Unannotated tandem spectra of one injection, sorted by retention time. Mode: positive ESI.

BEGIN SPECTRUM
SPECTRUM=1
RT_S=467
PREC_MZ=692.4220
# Mass	Int. (%)
156.1048	5
175.1167	5
182.1660	5
194.1914	5
212.2063	7
249.1434	5
309.1808	5
336.2521	12
338.2714	6
345.1683	5
354.2657	24
355.2733	9
374.2192	5
374.3045	10
375.3036	14
376.2447	100
377.2438	20
382.2767	6
392.3171	12
393.3227	5
644.4249	7
690.4709	5
END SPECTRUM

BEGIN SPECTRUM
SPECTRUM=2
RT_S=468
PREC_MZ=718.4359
# Mass	Int. (%)
207.0981	7
234.1842	3
261.1450	3
262.2136	4
347.2431	7
348.2875	8
349.2863	3
354.2646	3
360.2506	4
365.1932	10
376.2459	100
377.2493	25
378.2516	4
379.2325	7
392.2405	3
392.3149	7
406.2916	13
407.2943	6
442.2951	4
672.4493	5
716.4329	6
END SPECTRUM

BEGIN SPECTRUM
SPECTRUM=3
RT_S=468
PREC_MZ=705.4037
# Mass	Int. (%)
140.1045	12
205.1198	18
250.1819	14
301.1371	12
319.1527	11
331.1904	12
334.2113	20
347.1799	13
351.2147	19
354.2582	14
376.2440	26
377.2501	23
392.3128	100
393.3192	28
429.2570	17
430.2633	16
458.2919	13
611.3575	16
613.3707	19
657.3967	24
658.4004	16
659.4149	52
END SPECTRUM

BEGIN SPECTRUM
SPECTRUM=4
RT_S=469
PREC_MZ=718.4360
# Mass	Int. (%)
207.0988	7
331.1842	4
346.2347	3
347.2426	4
348.2495	4
348.2868	6
365.1926	14
366.1972	3
376.2461	100
377.2490	19
378.2538	6
406.2966	3
716.4307	8
END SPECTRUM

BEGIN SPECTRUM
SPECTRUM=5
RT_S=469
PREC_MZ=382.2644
# Mass	Int. (%)
88.0602	63
105.0673	100
123.0379	48
142.1202	53
158.9964	60
182.1680	73
189.1237	49
212.2089	60
213.1631	71
213.2095	48
256.0925	60
302.0989	53
320.1632	55
321.1685	53
341.1851	51
342.2410	48
352.2959	48
354.2650	57
378.2614	60
380.1800	55
380.2162	79
380.2689	85
END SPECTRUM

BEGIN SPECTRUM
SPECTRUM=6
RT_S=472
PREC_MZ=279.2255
# Mass	Int. (%)
95.0842	56
109.1012	99
114.0974	38
121.1072	40
123.1180	56
133.0986	42
135.1133	38
137.1327	42
149.1380	64
157.1247	34
159.1169	38
170.1576	55
173.1388	39
174.1430	36
177.1255	42
179.1455	51
184.1675	42
195.1711	49
212.1994	46
223.1669	100
261.2218	81
277.1807	47
END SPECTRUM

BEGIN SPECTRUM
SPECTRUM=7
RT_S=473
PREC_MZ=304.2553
# Mass	Int. (%)
93.0753	47
121.1004	41
123.1192	70
129.0707	40
135.1211	46
137.1353	57
139.1178	58
149.1349	77
159.1184	37
161.1289	35
167.1105	36
201.1637	38
219.1408	35
233.1527	37
261.1942	40
263.1988	41
267.2017	35
285.2129	52
296.7087	42
301.2238	36
302.2161	100
302.2748	43
END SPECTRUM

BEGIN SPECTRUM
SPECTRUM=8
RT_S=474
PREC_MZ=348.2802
# Mass	Int. (%)
162.9988	57
165.0585	75
169.0173	60
180.1185	57
187.0134	52
212.2029	41
213.2034	48
238.2249	64
251.0906	57
277.1075	64
302.2091	59
304.2569	49
305.2613	100
335.2912	49
346.2337	56
346.2915	63
END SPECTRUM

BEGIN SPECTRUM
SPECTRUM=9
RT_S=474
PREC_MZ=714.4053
# Mass	Int. (%)
158.1164	18
192.1351	8
207.0992	9
293.1346	10
301.1443	7
331.1810	11
338.2722	7
348.2858	9
360.2504	14
364.2408	10
374.2314	8
374.3054	8
376.2436	100
377.2460	38
378.2544	10
392.2391	7
448.2727	9
504.3275	15
558.0717	7
672.4396	11
673.4495	7
714.4119	12
END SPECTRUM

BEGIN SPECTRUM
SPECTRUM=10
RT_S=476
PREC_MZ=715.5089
# Mass	Int. (%)
140.1060	6
158.1161	4
166.0828	3
234.1798	3
293.1347	8
319.1481	4
320.2201	5
330.1909	4
338.2702	5
346.2338	5
347.2407	5
348.1860	4
354.2643	3
360.2505	9
364.2488	4
365.1898	9
374.3058	5
376.2457	100
377.2472	26
504.3328	9
672.4330	5
684.4399	6
END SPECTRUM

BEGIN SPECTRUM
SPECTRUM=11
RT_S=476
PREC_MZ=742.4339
# Mass	Int. (%)
122.0575	8
229.0791	9
231.0983	10
262.2135	8
278.2148	8
320.2524	11
343.1535	10
347.2405	13
360.2539	22
362.2464	8
374.3059	15
376.2447	100
377.2492	17
379.2322	8
387.1733	9
389.1926	32
390.1972	11
392.2402	12
482.3195	8
512.3419	9
650.4101	14
696.4430	11
END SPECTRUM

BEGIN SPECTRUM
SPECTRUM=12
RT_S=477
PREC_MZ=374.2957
# Mass	Int. (%)
131.0207	27
162.9661	23
165.0844	22
174.1115	27
181.1648	26
189.0663	24
199.1086	26
212.1966	29
225.2229	30
229.0685	24
230.0697	23
232.1059	31
240.0753	28
273.1498	24
273.1806	100
273.2551	26
275.2063	27
292.2011	24
304.2616	28
313.1217	27
329.2441	34
354.2825	34
END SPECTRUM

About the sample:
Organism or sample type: Cyanobacteria
Acquired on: maXis
Preparation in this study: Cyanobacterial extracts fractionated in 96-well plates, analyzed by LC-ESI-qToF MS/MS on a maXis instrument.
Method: LC-ESI-qToF MS/MS, maXis
Title: Cyanobacteria
